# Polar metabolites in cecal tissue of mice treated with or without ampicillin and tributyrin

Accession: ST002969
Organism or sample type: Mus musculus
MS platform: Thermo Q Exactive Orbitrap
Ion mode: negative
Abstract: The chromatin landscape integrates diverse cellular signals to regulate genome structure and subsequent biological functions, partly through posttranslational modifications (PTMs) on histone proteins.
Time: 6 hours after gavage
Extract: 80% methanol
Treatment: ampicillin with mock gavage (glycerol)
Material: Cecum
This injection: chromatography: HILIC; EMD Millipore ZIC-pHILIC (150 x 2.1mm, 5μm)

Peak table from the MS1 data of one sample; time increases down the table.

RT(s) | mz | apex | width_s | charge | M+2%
926 | 214.033 | 6.8e4 | 23 | - | -
926 | 378.073 | 6.3e4 | 17 | - | -
926 | 383.100 | 6.2e4 | 17 | - | -
926 | 170.997 | 4.8e4 | 30 | - | -
926 | 138.988 | 4.4e4 | 25 | - | -
926 | 241.047 | 4.3e4 | 13 | - | -
926 | 395.064 | 4.0e4 | 11 | - | -
926 | 88.012 | 3.9e4 | 46 | - | -
926 | 555.155 | 2.7e5 | 10 | 1 | 6
926 | 554.158 | 1.6e5 | 10 | - | -
926 | 471.079 | 1.4e5 | 13 | 1 | -
926 | 470.083 | 7.9e4 | 13 | - | -
926 | 547.112 | 7.4e4 | 15 | 1 | -
926 | 833.282 | 4.7e4 | 13 | 1 | -
926 | 445.082 | 4.7e4 | 19 | 1 | -
926 | 529.085 | 3.8e4 | 17 | - | -
928 | 207.051 | 2.9e5 | 15 | 1 | -
928 | 103.999 | 2.3e5 | 115 | - | -
928 | 379.069 | 1.6e5 | 19 | 1 | -
928 | 283.030 | 1.5e5 | 15 | - | -
928 | 303.018 | 1.2e5 | 13 | - | -
928 | 425.111 | 9.5e4 | 15 | - | -
928 | 105.019 | 8.8e4 | 94 | - | -
928 | 282.033 | 3.7e4 | 13 | - | -
928 | 672.198 | 1.4e5 | 11 | 1 | 6
928 | 766.227 | 7.2e4 | 15 | 1 | -
928 | 624.146 | 4.8e4 | 19 | - | -
928 | 688.172 | 4.8e4 | 11 | 1 | 13
928 | 455.121 | 4.1e4 | 13 | 1 | -
930 | 160.062 | 2.8e5 | 15 | - | -
930 | 205.052 | 9.8e4 | 17 | - | -
930 | 215.033 | 8.5e4 | 11 | - | -
930 | 200.056 | 6.4e4 | 13 | - | -
930 | 396.083 | 4.3e4 | 13 | - | -
930 | 301.065 | 3.7e4 | 9 | - | -
930 | 125.900 | 3.5e4 | 19 | - | -
930 | 525.035 | 1.3e5 | 17 | 1 | -
930 | 605.175 | 9.3e4 | 13 | 1 | 6
930 | 521.099 | 6.2e4 | 13 | 1 | -
930 | 664.231 | 5.0e4 | 9 | 1 | -
930 | 732.235 | 4.5e4 | 13 | 1 | 7
931 | 397.079 | 1.0e5 | 19 | 1 | -
931 | 308.099 | 7.2e4 | 13 | - | -
931 | 185.007 | 6.2e4 | 21 | - | -
931 | 189.040 | 4.7e4 | 32 | - | -
931 | 327.093 | 3.8e4 | 19 | - | -
931 | 280.104 | 3.4e4 | 15 | - | -
932 | 529.158 | 3.0e5 | 21 | 1 | 5
932 | 628.177 | 1.6e5 | 15 | 1 | 9
932 | 617.156 | 1.1e5 | 17 | 1 | -
932 | 690.216 | 1.1e5 | 13 | - | -
932 | 601.140 | 9.6e4 | 17 | 1 | -
932 | 633.130 | 6.8e4 | 17 | 1 | 15
932 | 810.247 | 6.2e4 | 15 | 1 | -
932 | 557.081 | 5.3e4 | 23 | 1 | -
932 | 539.139 | 5.2e4 | 15 | 1 | 29
932 | 787.200 | 4.6e4 | 11 | 1 | 14
932 | 832.229 | 4.0e4 | 17 | 1 | -
932 | 571.152 | 3.9e4 | 17 | 1 | -
932 | 475.057 | 3.8e4 | 19 | - | -
932 | 474.147 | 3.5e4 | 13 | 1 | -
932 | 771.242 | 3.4e4 | 13 | 1 | 18
933 | 112.052 | 2.4e5 | 15 | - | -
933 | 71.014 | 2.2e5 | 27 | - | -
933 | 114.020 | 1.8e5 | 9 | - | -
933 | 136.037 | 5.4e4 | 17 | - | -
933 | 264.072 | 4.1e4 | 13 | - | -
934 | 749.218 | 1.2e5 | 15 | 1 | 9
934 | 703.176 | 9.1e4 | 17 | 1 | -
934 | 528.162 | 8.7e4 | 21 | - | -
935 | 72.995 | 1.2e5 | 9 | - | -
935 | 641.210 | 3.0e5 | 11 | 1 | 6
935 | 713.200 | 1.4e5 | 17 | 1 | 10
935 | 658.183 | 1.3e5 | 13 | 1 | 9
935 | 607.136 | 7.7e4 | 17 | 1 | -
935 | 674.156 | 5.6e4 | 13 | - | -
935 | 721.186 | 5.1e4 | 19 | 1 | 9
937 | 115.004 | 3.1e5 | 19 | - | -
937 | 240.051 | 1.9e5 | 15 | 1 | -
937 | 317.055 | 9.8e4 | 15 | - | -
937 | 92.048 | 8.1e4 | 17 | - | -
937 | 133.027 | 5.5e4 | 15 | - | -
937 | 382.101 | 4.3e4 | 15 | - | -
937 | 61.008 | 3.9e4 | 30 | - | -
937 | 517.178 | 9.9e4 | 19 | 1 | 5
937 | 774.190 | 8.5e4 | 15 | 1 | 17
937 | 777.177 | 5.7e4 | 11 | 1 | 9
939 | 130.051 | 2.1e5 | 23 | 1 | -
939 | 83.025 | 1.8e5 | 316 | - | -
939 | 287.050 | 1.2e5 | 13 | 1 | -
939 | 290.099 | 5.0e4 | 13 | - | -
939 | 243.099 | 4.5e4 | 15 | - | -
939 | 217.035 | 4.0e4 | 11 | - | -
939 | 68.014 | 3.7e4 | 15 | - | -
939 | 303.024 | 3.5e4 | 9 | - | -
939 | 121.052 | 3.5e4 | 11 | - | -
939 | 533.106 | 2.4e5 | 15 | 1 | 5
939 | 563.183 | 1.9e5 | 21 | 1 | 6
939 | 487.100 | 1.2e5 | 15 | 1 | -
939 | 678.211 | 9.5e4 | 13 | 1 | 11
939 | 777.209 | 6.6e4 | 11 | 1 | 8
939 | 620.138 | 5.7e4 | 11 | 1 | -
939 | 592.156 | 3.9e4 | 19 | 1 | -
941 | 273.038 | 1.6e5 | 15 | - | -
941 | 83.014 | 1.1e5 | 56 | - | -
941 | 226.036 | 5.5e4 | 15 | - | -
941 | 156.030 | 5.4e4 | 11 | - | -
941 | 200.005 | 3.4e4 | 15 | - | -
943 | 177.040 | 1.3e5 | 27 | - | -
943 | 193.050 | 7.5e4 | 19 | - | -
943 | 200.018 | 4.7e4 | 19 | - | -
945 | 304.044 | 1.1e5 | 10 | - | -
945 | 326.026 | 4.1e4 | 10 | - | -
945 | 675.176 | 3.4e5 | 12 | 1 | 7
945 | 452.135 | 1.1e5 | 17 | 1 | -
947 | 274.104 | 6.2e4 | 12 | - | -
947 | 61.008 | 3.9e4 | 10 | - | -
947 | 455.085 | 1.9e5 | 33 | - | -
947 | 454.089 | 4.7e4 | 33 | - | -
947 | 689.192 | 4.0e4 | 14 | 1 | -
947 | 445.052 | 3.5e4 | 10 | - | -
948 | 57.034 | 3.1e5 | 52 | - | -
948 | 409.043 | 3.6e4 | 16 | - | -
949 | 478.091 | 7.9e4 | 18 | 1 | -
950 | 197.003 | 1.2e5 | 16 | - | -
950 | 300.049 | 1.1e5 | 27 | - | -
950 | 371.019 | 8.4e4 | 14 | - | -
950 | 80.975 | 4.1e4 | 62 | - | -
950 | 365.002 | 3.8e4 | 12 | - | -
950 | 248.984 | 3.8e4 | 18 | - | -
951 | 537.017 | 7.7e4 | 12 | 1 | -
951 | 472.063 | 6.6e4 | 16 | 1 | 4
951 | 448.997 | 5.4e4 | 14 | 1 | -
951 | 663.049 | 4.2e4 | 18 | 1 | -
951 | 837.229 | 4.0e4 | 14 | 1 | 10
952 | 381.044 | 2.6e5 | 16 | 1 | 16
952 | 229.012 | 1.4e5 | 18 | - | -
952 | 238.994 | 1.4e5 | 14 | - | -
952 | 131.035 | 1.1e5 | 20 | - | -
952 | 401.057 | 4.2e4 | 20 | - | -
952 | 60.977 | 3.7e4 | 48 | - | -
954 | 173.009 | 3.4e5 | 18 | 1 | -
954 | 112.052 | 2.1e5 | 8 | - | -
954 | 270.932 | 5.9e4 | 18 | - | -
954 | 300.020 | 3.4e4 | 18 | - | -
955 | 470.038 | 5.2e4 | 14 | 1 | -
957 | 598.037 | 6.0e4 | 12 | 1 | -
957 | 620.020 | 5.8e4 | 12 | 1 | -
957 | 580.048 | 3.9e4 | 14 | 1 | -
958 | 316.034 | 2.2e5 | 19 | 1 | -
958 | 159.030 | 8.6e4 | 20 | - | -
958 | 72.995 | 8.6e4 | 8 | - | -
958 | 291.083 | 6.3e4 | 18 | - | -
958 | 68.014 | 3.6e4 | 21 | - | -
958 | 125.900 | 3.5e4 | 10 | - | -
959 | 515.056 | 1.2e5 | 14 | 1 | -
959 | 533.067 | 5.7e4 | 14 | - | -
959 | 647.066 | 4.8e4 | 12 | 1 | -
960 | 122.025 | 1.3e5 | 798 | - | -
960 | 166.015 | 7.9e4 | 17 | - | -
960 | 84.991 | 7.6e4 | 117 | - | -
961 | 529.118 | 1.7e5 | 16 | 1 | 6
961 | 448.005 | 1.2e5 | 12 | 1 | -
961 | 853.054 | 5.8e4 | 12 | 1 | -
961 | 463.978 | 5.3e4 | 12 | - | -
961 | 750.060 | 4.8e4 | 10 | 1 | -
961 | 493.997 | 3.7e4 | 14 | - | -
962 | 258.038 | 2.4e5 | 14 | 1 | -
962 | 105.019 | 8.9e4 | 18 | - | -
962 | 341.004 | 7.4e4 | 12 | - | -
963 | 493.027 | 1.1e5 | 12 | 1 | -
963 | 659.041 | 1.0e5 | 12 | 1 | -
963 | 461.078 | 5.8e4 | 13 | 1 | -
963 | 504.000 | 5.2e4 | 15 | 1 | -
963 | 681.141 | 4.9e4 | 10 | 1 | -
963 | 549.133 | 4.2e4 | 13 | 1 | -
963 | 675.015 | 4.0e4 | 10 | - | -
963 | 504.078 | 3.8e4 | 15 | 1 | -
964 | 72.995 | 1.2e5 | 8 | - | -
964 | 361.018 | 9.4e4 | 13 | - | -
964 | 637.059 | 2.5e5 | 13 | 1 | 4
964 | 575.128 | 7.6e4 | 15 | 1 | 7
964 | 534.065 | 7.6e4 | 12 | 1 | -
964 | 870.077 | 4.3e4 | 10 | 1 | -
966 | 224.023 | 3.3e5 | 17 | 1 | 6
966 | 107.036 | 1.5e5 | 15 | - | -
966 | 232.010 | 1.1e5 | 25 | - | -
966 | 171.041 | 9.3e4 | 19 | - | -
966 | 145.052 | 6.5e4 | 10 | - | -
966 | 132.057 | 5.3e4 | 13 | - | -
966 | 92.026 | 4.6e4 | 15 | - | -
966 | 136.052 | 4.1e4 | 15 | - | -
966 | 121.052 | 4.0e4 | 12 | - | -
966 | 123.056 | 3.9e4 | 46 | - | -
966 | 61.008 | 3.6e4 | 17 | - | -
966 | 253.050 | 3.6e4 | 19 | - | -
966 | 107.025 | 3.6e4 | 8 | - | -
966 | 527.102 | 1.8e5 | 13 | 1 | -
966 | 603.159 | 1.8e5 | 13 | 1 | 7
966 | 568.140 | 1.2e5 | 13 | 1 | 7
966 | 723.202 | 9.0e4 | 11 | 1 | 9
966 | 848.095 | 8.9e4 | 11 | 1 | -
966 | 557.117 | 7.1e4 | 15 | - | -
966 | 602.162 | 4.8e4 | 13 | - | -
966 | 779.177 | 3.4e4 | 13 | 1 | -
968 | 338.989 | 7.6e4 | 11 | - | -
968 | 358.107 | 6.1e4 | 17 | 1 | -
968 | 150.067 | 3.8e4 | 23 | - | -
968 | 654.084 | 1.4e5 | 15 | 1 | -
968 | 865.118 | 1.3e5 | 11 | 1 | -
968 | 443.047 | 1.1e5 | 19 | 1 | -
968 | 670.057 | 6.8e4 | 15 | 1 | 10
968 | 632.072 | 5.8e4 | 17 | 1 | -
968 | 573.112 | 4.6e4 | 15 | - | -
968 | 453.070 | 4.0e4 | 39 | - | -
970 | 128.010 | 3.6e5 | 21 | - | -
970 | 259.013 | 3.0e5 | 31 | - | -
970 | 421.065 | 1.7e5 | 15 | - | -
970 | 105.019 | 7.9e4 | 11 | - | -
970 | 286.003 | 5.4e4 | 15 | - | -
970 | 220.988 | 4.5e4 | 43 | - | -
970 | 98.974 | 4.2e4 | 13 | - | -
970 | 843.137 | 3.1e5 | 11 | 1 | 7
970 | 501.031 | 9.2e4 | 11 | 1 | 6
970 | 817.110 | 4.9e4 | 13 | 1 | -
970 | 481.031 | 4.2e4 | 15 | 1 | -
970 | 459.021 | 4.1e4 | 17 | - | -
972 | 120.981 | 3.6e5 | 13 | - | -
972 | 72.995 | 1.6e5 | 9 | - | -
972 | 289.995 | 6.2e4 | 15 | - | -
972 | 211.025 | 5.6e4 | 29 | - | -
972 | 146.028 | 4.7e4 | 8 | - | -
972 | 80.963 | 4.5e4 | 15 | - | -
972 | 460.086 | 4.5e4 | 15 | - | -
972 | 605.117 | 3.5e4 | 17 | - | -
974 | 124.007 | 1.3e5 | 37 | - | -
974 | 247.984 | 5.2e4 | 25 | - | -
974 | 176.936 | 4.2e4 | 17 | - | -
974 | 448.113 | 3.1e5 | 29 | 1 | -
974 | 769.112 | 1.1e5 | 11 | 1 | 7
974 | 441.069 | 7.3e4 | 29 | 1 | -
974 | 773.120 | 5.8e4 | 11 | 1 | -
974 | 517.038 | 4.4e4 | 11 | 1 | -
974 | 839.093 | 4.4e4 | 19 | 1 | -
976 | 194.025 | 1.7e5 | 21 | - | -
976 | 72.996 | 1.4e5 | 17 | - | -
976 | 359.062 | 1.0e5 | 17 | 1 | -
976 | 387.115 | 1.0e5 | 17 | - | -
976 | 562.084 | 8.2e4 | 11 | 1 | -
976 | 552.146 | 6.4e4 | 17 | 1 | 6
976 | 791.094 | 4.3e4 | 13 | 1 | -
976 | 662.158 | 4.3e4 | 19 | 1 | -
976 | 584.067 | 3.5e4 | 11 | - | -
977 | 190.018 | 2.7e5 | 23 | - | -
977 | 243.027 | 1.9e5 | 17 | - | -
977 | 222.008 | 1.3e5 | 13 | - | -
977 | 129.039 | 5.4e4 | 154 | - | -
977 | 219.978 | 4.8e4 | 15 | - | -
978 | 695.088 | 6.5e4 | 13 | 1 | -
978 | 580.059 | 3.8e4 | 12 | 1 | -
979 | 68.051 | 1.4e5 | 21 | - | -
979 | 71.054 | 1.0e5 | 19 | - | -
979 | 110.036 | 6.5e4 | 62 | - | -
979 | 146.028 | 5.3e4 | 14 | - | -
979 | 167.997 | 4.9e4 | 15 | - | -
981 | 239.034 | 1.0e5 | 14 | - | -
982 | 711.221 | 2.3e5 | 19 | - | -
982 | 482.129 | 1.1e5 | 12 | - | -
982 | 488.059 | 1.1e5 | 14 | 1 | 4
982 | 510.042 | 4.9e4 | 12 | 1 | -
983 | 294.083 | 1.8e5 | 29 | 1 | -
983 | 107.036 | 1.5e5 | 12 | - | -
984 | 467.092 | 1.1e5 | 14 | 1 | 6
984 | 806.235 | 6.1e4 | 16 | 1 | 11
984 | 471.099 | 4.2e4 | 14 | 1 | -
985 | 223.046 | 1.2e5 | 14 | - | -
985 | 281.031 | 8.9e4 | 18 | - | -
985 | 141.015 | 7.3e4 | 23 | - | -
985 | 125.900 | 3.6e4 | 14 | - | -
987 | 207.999 | 1.5e5 | 20 | - | -
987 | 132.057 | 4.7e4 | 18 | - | -
987 | 303.013 | 4.4e4 | 16 | - | -
987 | 201.052 | 4.1e4 | 16 | - | -
989 | 175.025 | 1.2e5 | 25 | - | -
989 | 223.973 | 4.0e4 | 16 | - | -
989 | 231.028 | 3.5e4 | 16 | - | -
991 | 319.115 | 8.0e4 | 16 | - | -
991 | 131.035 | 7.9e4 | 41 | - | -
991 | 233.078 | 5.3e4 | 16 | - | -
991 | 146.961 | 4.2e4 | 81 | - | -
993 | 185.007 | 7.1e4 | 35 | - | -
993 | 61.008 | 4.1e4 | 12 | - | -
995 | 229.012 | 2.1e5 | 29 | - | -
995 | 160.025 | 1.1e5 | 16 | - | -
995 | 116.929 | 6.1e4 | 29 | - | -
995 | 130.984 | 5.0e4 | 35 | - | -
995 | 196.000 | 4.7e4 | 33 | - | -
995 | 150.983 | 4.1e4 | 75 | - | -
995 | 483.126 | 4.6e4 | 18 | 1 | -
997 | 291.072 | 1.1e5 | 14 | 1 | -
997 | 219.062 | 3.5e4 | 12 | - | -
997 | 644.182 | 5.6e4 | 18 | 1 | 7
999 | 322.045 | 1.0e5 | 18 | - | -
999 | 221.060 | 5.4e4 | 16 | - | -
999 | 60.977 | 4.3e4 | 27 | - | -
1001 | 194.997 | 1.8e5 | 18 | - | -
1001 | 111.009 | 1.4e5 | 17 | - | -
1001 | 237.989 | 6.8e4 | 17 | - | -
1003 | 105.019 | 1.0e5 | 21 | - | -
1003 | 136.033 | 5.2e4 | 17 | - | -
1005 | 259.022 | 3.6e5 | 17 | - | -
1005 | 174.947 | 1.0e5 | 13 | - | -
1005 | 387.115 | 7.1e4 | 21 | - | -
1005 | 170.997 | 4.6e4 | 42 | - | -
1005 | 236.903 | 4.4e4 | 15 | - | -
1005 | 61.008 | 4.0e4 | 10 | - | -
1005 | 326.989 | 3.7e4 | 12 | - | -
1005 | 315.022 | 3.5e4 | 23 | 1 | -
1007 | 273.007 | 3.1e5 | 13 | 1 | -
1007 | 254.913 | 1.1e5 | 13 | - | -
1007 | 167.002 | 8.0e4 | 17 | - | -
1007 | 356.999 | 6.9e4 | 13 | - | -
1007 | 210.008 | 4.7e4 | 13 | - | -
1007 | 549.168 | 1.5e5 | 21 | 1 | 7
1007 | 699.117 | 8.2e4 | 13 | 1 | 5
1007 | 480.156 | 6.1e4 | 17 | 1 | -
1007 | 441.070 | 5.0e4 | 15 | 1 | -
1007 | 721.099 | 4.3e4 | 15 | 1 | -
1009 | 292.923 | 1.0e5 | 15 | - | -
1009 | 98.974 | 9.7e4 | 46 | - | -
1009 | 341.109 | 4.6e4 | 19 | - | -
1009 | 195.992 | 3.9e4 | 13 | - | -
1009 | 261.038 | 3.7e4 | 13 | - | -
1009 | 125.900 | 3.6e4 | 13 | - | -
1009 | 525.035 | 5.1e4 | 15 | 1 | 12
1009 | 443.141 | 4.6e4 | 21 | 1 | -
1010 | 72.995 | 1.1e5 | 13 | - | -
1011 | 541.030 | 2.7e5 | 19 | 1 | -
1011 | 439.086 | 1.9e5 | 17 | - | -
1011 | 597.056 | 5.2e4 | 15 | 1 | -
1013 | 806.234 | 1.0e5 | 19 | - | -
1014 | 182.997 | 2.0e5 | 15 | - | -
1014 | 560.141 | 1.9e5 | 19 | 1 | 5
1016 | 168.991 | 3.2e5 | 15 | - | -
1016 | 128.010 | 3.1e5 | 21 | - | -
1016 | 163.025 | 8.3e4 | 46 | - | -
1016 | 203.104 | 5.9e4 | 17 | - | -
1016 | 861.169 | 3.1e5 | 21 | 1 | -
1016 | 691.212 | 1.2e5 | 17 | 1 | -
1016 | 831.180 | 7.7e4 | 19 | 1 | -
1016 | 779.208 | 6.6e4 | 19 | 1 | 10
1016 | 847.154 | 4.7e4 | 19 | 1 | 34
1016 | 785.174 | 4.6e4 | 19 | 1 | -
1016 | 673.201 | 4.3e4 | 17 | - | -
1016 | 733.204 | 3.7e4 | 17 | 1 | -
1016 | 690.215 | 3.4e4 | 17 | - | -
1016 | 835.214 | 3.4e4 | 15 | 1 | -
1018 | 72.995 | 2.2e5 | 9 | - | -
1018 | 115.040 | 9.1e4 | 96 | - | -
1018 | 799.237 | 9.0e4 | 13 | 1 | 13
1018 | 841.170 | 6.2e4 | 21 | 1 | 13
1018 | 795.182 | 4.2e4 | 21 | 1 | -
1020 | 72.993 | 2.1e5 | 19 | - | -
1020 | 133.064 | 1.2e5 | 9 | - | -
1020 | 61.008 | 4.1e4 | 15 | - | -
1020 | 629.136 | 1.4e5 | 15 | 1 | 6
1022 | 275.022 | 3.4e5 | 11 | - | -
1022 | 106.041 | 1.9e5 | 9 | - | -
1022 | 125.900 | 3.6e4 | 7 | - | -
1023 | 132.964 | 1.3e5 | 15 | - | -
1023 | 274.025 | 1.1e5 | 11 | - | -
1023 | 349.022 | 5.4e4 | 11 | - | -
1023 | 60.977 | 4.0e4 | 23 | - | -
1025 | 72.995 | 2.1e5 | 10 | - | -
1025 | 116.035 | 7.8e4 | 303 | - | -
1025 | 230.991 | 6.1e4 | 17 | - | -
1027 | 153.000 | 1.1e5 | 30 | - | -
1027 | 314.905 | 7.1e4 | 59 | - | -
1027 | 289.033 | 6.7e4 | 17 | - | -
1029 | 116.072 | 4.1e4 | 28 | - | -
1030 | 723.917 | 5.7e4 | 15 | - | -
1031 | 236.988 | 4.4e4 | 15 | - | -
1031 | 573.964 | 1.9e5 | 17 | 1 | 16
1031 | 625.950 | 1.8e5 | 17 | 1 | 3
1031 | 527.971 | 1.3e5 | 19 | 1 | -
1031 | 641.922 | 1.0e5 | 19 | 1 | 10
1031 | 603.966 | 7.7e4 | 15 | 1 | -
1031 | 543.945 | 7.4e4 | 19 | 1 | -
1031 | 663.905 | 4.6e4 | 17 | - | -
1031 | 647.929 | 3.6e4 | 17 | - | -
1033 | 402.995 | 2.1e5 | 13 | 1 | -
1033 | 126.031 | 1.8e5 | 287 | - | -
1033 | 111.009 | 8.6e4 | 25 | - | -
1033 | 107.036 | 4.9e4 | 10 | - | -
1033 | 189.052 | 4.0e4 | 17 | - | -
1033 | 146.010 | 3.9e4 | 13 | - | -
1033 | 236.903 | 3.6e4 | 35 | - | -
1035 | 96.960 | 9.3e4 | 23 | - | -
1035 | 74.025 | 7.5e4 | 31 | - | -
1035 | 105.019 | 5.3e4 | 12 | - | -
